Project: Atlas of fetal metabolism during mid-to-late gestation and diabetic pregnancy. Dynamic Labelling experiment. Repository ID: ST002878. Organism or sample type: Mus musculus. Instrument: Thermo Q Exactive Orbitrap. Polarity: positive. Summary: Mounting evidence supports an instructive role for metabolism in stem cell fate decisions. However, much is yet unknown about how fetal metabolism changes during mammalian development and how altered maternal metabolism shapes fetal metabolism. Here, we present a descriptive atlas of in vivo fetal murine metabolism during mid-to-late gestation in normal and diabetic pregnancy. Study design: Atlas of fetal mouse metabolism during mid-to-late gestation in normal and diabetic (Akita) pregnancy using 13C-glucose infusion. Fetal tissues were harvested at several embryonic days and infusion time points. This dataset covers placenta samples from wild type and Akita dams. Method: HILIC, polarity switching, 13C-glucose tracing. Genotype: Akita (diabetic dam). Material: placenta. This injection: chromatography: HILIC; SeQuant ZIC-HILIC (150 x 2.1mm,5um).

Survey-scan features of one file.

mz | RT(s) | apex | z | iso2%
151.0498 | 1109 | 2.4e3 | - | -
298.9218 | 1113 | 3.4e3 | - | -
774.7741 | 1113 | 3.1e3 | - | -
199.0958 | 1113 | 3.0e3 | - | -
253.1787 | 1113 | 2.6e3 | - | -
471.8809 | 1113 | 2.5e3 | - | -
97.0762 | 1116 | 2.7e3 | - | -
322.8779 | 1119 | 2.7e3 | - | -
158.1647 | 1123 | 3.4e3 | - | -
126.0659 | 1123 | 2.9e3 | - | -
131.0812 | 1123 | 2.8e3 | - | -
102.1278 | 1126 | 2.8e3 | - | -
102.0131 | 1133 | 7.3e4 | - | -
452.8787 | 1133 | 2.0e4 | - | -
452.3194 | 1133 | 3.3e3 | - | -
414.8755 | 1133 | 3.3e3 | - | -
165.0905 | 1133 | 3.2e3 | - | -
144.0362 | 1133 | 3.1e3 | - | -
206.0663 | 1133 | 2.8e3 | - | -
139.0862 | 1133 | 2.6e3 | - | -
212.0734 | 1136 | 4.8e3 | - | -
112.1161 | 1136 | 4.4e3 | - | -
234.0885 | 1136 | 4.1e3 | - | -
472.8650 | 1136 | 3.3e3 | - | -
120.0555 | 1136 | 2.9e3 | - | -
197.1165 | 1136 | 2.7e3 | - | -
275.9771 | 1136 | 2.7e3 | - | -
658.7863 | 1136 | 2.6e3 | - | -
215.0760 | 1136 | 2.4e3 | - | -
132.0764 | 1139 | 1.9e4 | - | -
240.9295 | 1139 | 3.3e3 | - | -
171.1200 | 1139 | 2.9e3 | - | -
299.9556 | 1139 | 2.5e3 | - | -
556.8514 | 1142 | 5.4e3 | - | -
476.8357 | 1142 | 4.8e3 | - | -
399.1426 | 1142 | 3.5e3 | - | -
256.2623 | 1142 | 3.4e3 | - | -
171.1006 | 1142 | 3.4e3 | - | -
275.9224 | 1142 | 3.1e3 | - | -
159.0759 | 1142 | 2.9e3 | - | -
388.2523 | 1142 | 2.8e3 | - | -
212.1139 | 1146 | 4.9e3 | - | -
352.9363 | 1146 | 3.7e3 | - | -
110.1045 | 1146 | 2.6e3 | - | -
297.9589 | 1149 | 2.1e4 | - | -
377.9325 | 1149 | 3.0e3 | - | -
121.9660 | 1149 | 2.6e3 | - | -
555.8131 | 1149 | 2.5e3 | - | -
191.0527 | 1152 | 4.4e3 | - | -
177.1269 | 1156 | 3.1e3 | - | -
373.9436 | 1156 | 3.0e3 | - | -
478.8740 | 1156 | 2.9e3 | - | -
99.0806 | 1156 | 2.8e3 | - | -
102.0131 | 1159 | 7.7e4 | - | -
554.8130 | 1159 | 1.0e4 | - | -
277.0938 | 1159 | 5.9e3 | - | -
810.7375 | 1159 | 5.8e3 | - | -
223.1682 | 1159 | 2.4e3 | - | -
378.8989 | 1162 | 2.0e4 | - | -
144.0425 | 1162 | 1.5e4 | - | -
334.9094 | 1162 | 1.0e4 | - | -
315.0784 | 1162 | 8.7e3 | - | -
353.9195 | 1162 | 5.8e3 | - | -
569.9538 | 1162 | 4.3e3 | - | -
472.8652 | 1162 | 3.6e3 | - | -
262.1425 | 1162 | 3.3e3 | - | -
594.8052 | 1162 | 3.1e3 | - | -
258.9660 | 1162 | 3.0e3 | - | -
257.9666 | 1165 | 2.9e4 | - | -
438.8822 | 1165 | 5.6e3 | - | -
206.0663 | 1165 | 2.9e3 | - | -
295.9299 | 1165 | 2.9e3 | - | -
145.0967 | 1165 | 2.4e3 | - | -
431.8891 | 1169 | 5.7e3 | - | -
85.0651 | 1169 | 4.0e3 | - | -
354.9169 | 1169 | 3.9e3 | - | -
158.0960 | 1169 | 3.1e3 | - | -
175.9972 | 1169 | 3.1e3 | - | -
352.9198 | 1172 | 4.2e4 | - | -
290.9168 | 1172 | 4.5e3 | - | -
148.0600 | 1172 | 4.1e3 | - | -
187.0961 | 1172 | 3.5e3 | - | -
294.9172 | 1172 | 3.0e3 | - | -
102.0131 | 1175 | 7.9e4 | - | -
390.8756 | 1175 | 9.3e3 | - | -
312.9431 | 1175 | 6.7e3 | - | -
274.9306 | 1175 | 4.3e3 | - | -
215.0155 | 1175 | 4.2e3 | - | -
573.8178 | 1175 | 3.7e3 | - | -
137.0245 | 1175 | 3.3e3 | - | -
335.9433 | 1178 | 6.0e3 | - | -
317.9327 | 1178 | 4.2e3 | - | -
313.9323 | 1178 | 3.6e3 | - | -
222.9624 | 1178 | 3.2e3 | - | -
354.2088 | 1178 | 3.1e3 | - | -
98.0714 | 1178 | 2.6e3 | - | -
375.9357 | 1182 | 1.7e4 | - | -
338.9065 | 1182 | 1.4e4 | - | -
112.1160 | 1182 | 3.6e3 | - | -
198.9957 | 1182 | 3.0e3 | - | -
113.0960 | 1182 | 3.0e3 | - | -
166.0857 | 1182 | 2.9e3 | - | -
224.1268 | 1182 | 2.7e3 | - | -
572.8243 | 1185 | 6.6e3 | - | -
278.9402 | 1185 | 5.2e3 | - | -
352.9699 | 1185 | 3.1e3 | - | -
97.0762 | 1185 | 3.1e3 | - | -
215.0761 | 1185 | 2.5e3 | - | -
198.0003 | 1188 | 7.5e4 | - | -
311.9436 | 1188 | 4.1e4 | - | -
256.9826 | 1188 | 2.0e4 | - | -
274.9930 | 1188 | 1.9e4 | - | -
453.8696 | 1188 | 1.1e4 | - | -
313.9820 | 1188 | 5.2e3 | - | -
171.1007 | 1188 | 4.0e3 | - | -
368.8936 | 1188 | 3.9e3 | - | -
334.9594 | 1191 | 5.2e3 | - | -
347.9644 | 1191 | 3.8e3 | - | -
293.9330 | 1195 | 1.7e4 | - | -
199.9967 | 1195 | 6.7e3 | - | -
346.9805 | 1195 | 6.4e3 | - | -
298.9217 | 1195 | 3.4e3 | - | -
258.1089 | 1198 | 4.6e3 | - | -
394.8750 | 1198 | 4.2e3 | - | -
532.8311 | 1198 | 3.0e3 | - | -
256.0580 | 1198 | 3.0e3 | - | -
213.1113 | 1198 | 2.7e3 | - | -
169.0966 | 1198 | 2.6e3 | - | -
251.9772 | 1201 | 1.1e4 | - | -
379.8985 | 1201 | 4.0e3 | - | -
188.1278 | 1201 | 3.6e3 | - | -
212.0714 | 1201 | 3.4e3 | - | -
151.0861 | 1201 | 2.7e3 | - | -
174.0129 | 1201 | 2.7e3 | - | -
496.8679 | 1205 | 5.0e3 | - | -
223.9794 | 1205 | 4.8e3 | - | -
185.1168 | 1205 | 4.6e3 | - | -
275.9771 | 1205 | 2.6e3 | - | -
227.2001 | 1205 | 2.6e3 | - | -
179.1060 | 1205 | 2.5e3 | - | -
294.9299 | 1208 | 5.4e3 | - | -
112.1152 | 1211 | 3.5e3 | - | -
198.0157 | 1211 | 3.2e3 | - | -
317.9411 | 1211 | 3.2e3 | - | -
105.0699 | 1211 | 3.1e3 | - | -
377.9326 | 1211 | 2.9e3 | - | -
138.0909 | 1211 | 2.8e3 | - | -
376.9266 | 1211 | 2.3e3 | - | -
439.8392 | 1214 | 3.6e3 | - | -
213.0939 | 1217 | 3.0e4 | - | -
179.9898 | 1217 | 2.0e4 | - | -
221.0163 | 1217 | 1.1e4 | - | -
329.9539 | 1217 | 5.1e3 | - | -
198.1231 | 1217 | 4.7e3 | - | -
244.9444 | 1217 | 3.7e3 | - | -
130.1223 | 1217 | 3.4e3 | - | -
223.1681 | 1217 | 3.0e3 | - | -
99.0806 | 1217 | 3.0e3 | - | -
202.1063 | 1217 | 2.9e3 | - | -
149.0956 | 1217 | 2.5e3 | - | -
234.9507 | 1221 | 9.1e3 | - | -
260.9422 | 1221 | 6.6e3 | - | -
234.0885 | 1221 | 4.5e3 | - | -
315.9275 | 1221 | 3.0e3 | - | -
216.0943 | 1221 | 2.6e3 | - | -
235.9637 | 1224 | 5.5e3 | - | -
198.9998 | 1224 | 4.9e3 | - | -
176.0914 | 1224 | 3.6e3 | - | -
152.0701 | 1224 | 3.3e3 | - | -
160.9664 | 1224 | 3.1e3 | - | -
200.1276 | 1224 | 3.0e3 | - | -
101.0792 | 1224 | 2.9e3 | - | -
133.0856 | 1224 | 2.8e3 | - | -
174.9844 | 1227 | 1.1e4 | - | -
112.0757 | 1227 | 6.7e3 | - | -
238.1788 | 1227 | 3.5e3 | - | -
663.9648 | 1227 | 3.4e3 | - | -
691.7904 | 1227 | 3.0e3 | - | -
177.1270 | 1227 | 2.9e3 | - | -
172.1689 | 1227 | 2.7e3 | - | -
73.0652 | 1231 | 3.1e3 | - | -
168.1014 | 1231 | 2.7e3 | - | -
277.9564 | 1234 | 8.7e3 | - | -
149.1168 | 1237 | 3.8e3 | - | -
166.0857 | 1237 | 2.5e3 | - | -
275.9425 | 1240 | 7.0e3 | - | -
87.0443 | 1240 | 3.5e3 | - | -
126.0659 | 1240 | 2.8e3 | - | -
212.0612 | 1243 | 5.2e3 | - | -
165.0906 | 1243 | 3.7e3 | - | -
259.9634 | 1243 | 3.6e3 | - | -
279.1000 | 1243 | 3.1e3 | - | -
213.1113 | 1243 | 3.0e3 | - | -
212.0806 | 1247 | 1.7e4 | - | -
276.9399 | 1247 | 4.9e3 | - | -
98.0714 | 1247 | 2.7e3 | - | -
300.2005 | 1247 | 2.6e3 | - | -
690.7936 | 1250 | 7.9e3 | - | -
240.1220 | 1250 | 3.0e3 | - | -
209.0593 | 1253 | 3.5e3 | - | -
184.0632 | 1253 | 2.5e3 | - | -
212.1140 | 1256 | 7.1e3 | - | -
126.0545 | 1256 | 4.8e3 | - | -
294.9173 | 1256 | 3.4e3 | - | -
261.1585 | 1256 | 3.0e3 | - | -
256.9327 | 1260 | 1.4e4 | - | -
252.0478 | 1260 | 1.1e4 | - | -
376.8987 | 1260 | 6.3e3 | - | -
141.0654 | 1260 | 5.6e3 | - | -
212.0715 | 1260 | 5.0e3 | - | -
262.1233 | 1260 | 4.5e3 | - | -
313.9405 | 1260 | 4.1e3 | - | -
656.2492 | 1260 | 3.9e3 | - | -
83.0858 | 1260 | 3.8e3 | - | -
634.8286 | 1260 | 2.4e3 | - | -
432.8869 | 1260 | 2.3e3 | - | -
112.0756 | 1263 | 7.6e3 | - | -
394.8885 | 1263 | 5.4e3 | - | -
234.0881 | 1263 | 5.2e3 | - | -
332.1838 | 1263 | 3.5e3 | - | -
99.0806 | 1263 | 3.4e3 | - | -
220.1320 | 1263 | 3.4e3 | - | -
315.9278 | 1263 | 3.0e3 | - | -
140.1066 | 1263 | 2.5e3 | - | -
194.1364 | 1266 | 3.1e3 | - | -
351.9359 | 1270 | 3.3e4 | - | -
169.1331 | 1270 | 3.8e3 | - | -
786.7790 | 1270 | 3.7e3 | - | -
213.1837 | 1270 | 3.3e3 | - | -
300.9088 | 1270 | 2.5e3 | - | -
145.0184 | 1273 | 5.6e4 | - | -
120.1018 | 1273 | 4.0e4 | - | -
400.8813 | 1273 | 9.0e3 | - | -
203.1831 | 1273 | 5.3e3 | - | -
454.8688 | 1273 | 4.7e3 | - | -
105.0700 | 1273 | 2.8e3 | - | -
498.8460 | 1276 | 4.4e3 | - | -
234.0640 | 1276 | 4.0e3 | - | -
206.0663 | 1276 | 3.6e3 | - | -
151.0861 | 1276 | 2.1e3 | - | -
212.0837 | 1283 | 5.2e4 | - | -
199.9798 | 1283 | 1.0e4 | - | -
212.0774 | 1283 | 8.9e3 | - | -
127.0500 | 1283 | 6.7e3 | - | -
454.8544 | 1283 | 6.0e3 | - | -
222.9624 | 1283 | 2.8e3 | - | -
215.0761 | 1283 | 2.7e3 | - | -
120.1017 | 1286 | 4.1e4 | - | -
163.0289 | 1286 | 3.9e4 | - | -
445.1630 | 1286 | 1.8e4 | 1 | -
494.8472 | 1286 | 1.1e4 | - | -
251.0535 | 1286 | 1.0e4 | - | -
212.1274 | 1286 | 7.4e3 | - | -
545.9963 | 1286 | 6.7e3 | - | -
242.1571 | 1286 | 6.0e3 | - | -
222.9950 | 1286 | 5.8e3 | - | -
128.0816 | 1286 | 3.6e3 | - | -
187.0960 | 1286 | 3.5e3 | - | -
170.0807 | 1286 | 3.0e3 | - | -
212.1028 | 1290 | 4.5e4 | 1 | -
234.9668 | 1290 | 7.8e3 | - | -
212.0745 | 1290 | 6.7e3 | - | -
160.9664 | 1290 | 4.4e3 | - | -
274.9584 | 1290 | 2.9e3 | - | -
256.2623 | 1290 | 2.8e3 | - | -
212.1050 | 1293 | 4.9e4 | 1 | -
215.0936 | 1293 | 2.6e4 | - | -
450.0086 | 1293 | 5.0e3 | - | -
410.0162 | 1293 | 4.5e3 | - | -
139.0862 | 1293 | 3.7e3 | - | -
168.1014 | 1293 | 3.0e3 | - | -
271.1424 | 1293 | 3.0e3 | - | -
184.0963 | 1293 | 3.0e3 | - | -
220.9240 | 1293 | 2.8e3 | - | -
138.9628 | 1293 | 2.5e3 | - | -
261.1199 | 1296 | 3.1e4 | - | -
250.9932 | 1296 | 1.0e4 | - | -
423.1809 | 1296 | 7.4e3 | - | -
212.0614 | 1296 | 5.4e3 | - | -
226.1065 | 1296 | 4.5e3 | - | -
316.9115 | 1296 | 4.3e3 | - | -
227.2000 | 1296 | 3.4e3 | - | -
200.1276 | 1296 | 3.3e3 | - | -
240.1220 | 1296 | 3.1e3 | - | -
175.9971 | 1296 | 3.1e3 | - | -
140.0130 | 1296 | 2.9e3 | - | -
313.9321 | 1296 | 2.5e3 | - | -
174.0004 | 1299 | 7.7e4 | - | -
212.1080 | 1299 | 2.0e4 | 1 | -
219.9821 | 1299 | 1.6e4 | - | -
416.8702 | 1299 | 9.1e3 | - | -
232.0396 | 1299 | 8.7e3 | - | -
234.0884 | 1299 | 5.5e3 | - | -
146.1171 | 1299 | 5.3e3 | - | -
585.9882 | 1299 | 4.3e3 | - | -
103.0867 | 1299 | 3.7e3 | - | -
233.9668 | 1303 | 7.4e4 | - | -
195.0872 | 1303 | 2.4e4 | - | -
156.9863 | 1303 | 1.2e4 | - | -
212.1111 | 1303 | 1.0e4 | - | -
129.0656 | 1303 | 9.1e3 | - | -
178.9683 | 1303 | 6.9e3 | - | -
115.0501 | 1303 | 6.3e3 | - | -
153.1018 | 1303 | 5.1e3 | - | -
174.9999 | 1303 | 4.6e3 | - | -
290.9167 | 1303 | 3.8e3 | - | -
482.8448 | 1303 | 3.2e3 | - | -
120.0555 | 1303 | 2.9e3 | - | -
180.0022 | 1306 | 1.3e4 | - | -
112.0756 | 1306 | 8.9e3 | - | -
687.9226 | 1306 | 3.7e3 | - | -
393.9044 | 1306 | 3.4e3 | - | -
259.9637 | 1306 | 3.0e3 | - | -
156.9739 | 1309 | 8.6e3 | - | -
122.0026 | 1309 | 8.1e3 | - | -
156.0023 | 1309 | 6.1e3 | - | -
421.1714 | 1309 | 4.2e3 | - | -
262.1426 | 1309 | 4.0e3 | - | -
85.0651 | 1309 | 3.6e3 | - | -
197.1165 | 1309 | 3.5e3 | - | -
472.8652 | 1309 | 2.7e3 | - | -
162.0448 | 1312 | 1.2e4 | - | -
215.1018 | 1312 | 6.0e3 | - | -
612.8156 | 1312 | 5.2e3 | - | -
594.8050 | 1312 | 3.8e3 | - | -
169.0967 | 1312 | 3.6e3 | - | -
155.0810 | 1312 | 3.6e3 | - | -
224.1268 | 1312 | 3.1e3 | - | -
113.0960 | 1312 | 2.7e3 | - | -
188.0240 | 1316 | 9.7e3 | - | -
254.0625 | 1316 | 6.3e3 | - | -
173.0164 | 1316 | 4.8e3 | - | -
212.1203 | 1316 | 3.7e3 | - | -
152.0701 | 1316 | 3.5e3 | - | -
176.0914 | 1316 | 3.0e3 | - | -
222.9624 | 1316 | 2.4e3 | - | -
197.0163 | 1319 | 6.0e4 | - | -
212.0842 | 1319 | 4.8e4 | - | -
155.9898 | 1319 | 2.7e4 | - | -
273.9590 | 1319 | 2.0e4 | - | -
219.1736 | 1319 | 1.5e4 | - | -
138.0546 | 1319 | 5.8e3 | - | -
538.8370 | 1319 | 5.6e3 | - | -
171.1007 | 1319 | 5.5e3 | - | -
360.9010 | 1319 | 4.8e3 | - | -
124.0755 | 1319 | 4.6e3 | - | -
141.1018 | 1319 | 4.2e3 | - | -
140.0814 | 1319 | 3.0e3 | - | -
172.1689 | 1319 | 2.5e3 | - | -
195.0833 | 1319 | 2.5e3 | - | -
102.0131 | 1322 | 8.1e4 | - | -
374.9018 | 1322 | 6.5e4 | 1 | -
121.0187 | 1322 | 4.1e4 | - | -
194.0976 | 1322 | 7.3e3 | - | -
240.1698 | 1322 | 3.9e3 | - | -
314.1779 | 1322 | 3.5e3 | - | -
213.1093 | 1322 | 3.4e3 | - | -
85.0399 | 1322 | 3.2e3 | - | -
354.2089 | 1322 | 2.6e3 | - | -
274.9430 | 1326 | 6.5e4 | - | -
100.0394 | 1326 | 7.9e3 | - | -
216.9528 | 1326 | 6.6e3 | - | -
217.0057 | 1326 | 6.4e3 | - | -
101.0710 | 1326 | 4.9e3 | - | -
356.8902 | 1326 | 4.5e3 | - | -
166.0857 | 1326 | 3.5e3 | - | -
353.9327 | 1326 | 3.2e3 | - | -
158.0266 | 1326 | 3.2e3 | - | -
373.9434 | 1326 | 3.0e3 | - | -
138.0910 | 1326 | 3.0e3 | - | -
256.1646 | 1326 | 3.0e3 | - | -
217.9902 | 1326 | 2.9e3 | - | -
140.1066 | 1326 | 2.9e3 | - | -
96.0639 | 1326 | 2.3e3 | - | -
139.0290 | 1329 | 1.6e4 | - | -
300.9215 | 1329 | 7.5e3 | - | -
312.8986 | 1329 | 5.5e3 | - | -
206.0242 | 1329 | 3.4e3 | - | -
209.1534 | 1329 | 3.3e3 | - | -
213.1113 | 1329 | 3.3e3 | - | -
315.9275 | 1329 | 3.2e3 | - | -
256.2624 | 1329 | 2.9e3 | - | -
274.9585 | 1329 | 2.7e3 | - | -
102.1279 | 1329 | 2.4e3 | - | -
438.8393 | 1332 | 1.6e4 | - | -
440.8359 | 1332 | 2.7e3 | - | -
241.1536 | 1335 | 4.1e4 | - | -
78.0134 | 1335 | 1.1e4 | - | -
165.0082 | 1335 | 7.6e3 | - | -
140.0702 | 1335 | 5.3e3 | - | -
198.9957 | 1335 | 4.8e3 | - | -
244.9444 | 1335 | 4.6e3 | - | -
95.0398 | 1335 | 4.3e3 | - | -
177.1270 | 1335 | 2.9e3 | - | -
463.1448 | 1335 | 2.7e3 | - | -
317.9412 | 1335 | 2.5e3 | - | -
120.1018 | 1339 | 3.4e4 | - | -
96.0238 | 1339 | 2.1e4 | - | -
225.1225 | 1339 | 4.6e3 | - | -
137.0245 | 1339 | 3.6e3 | - | -
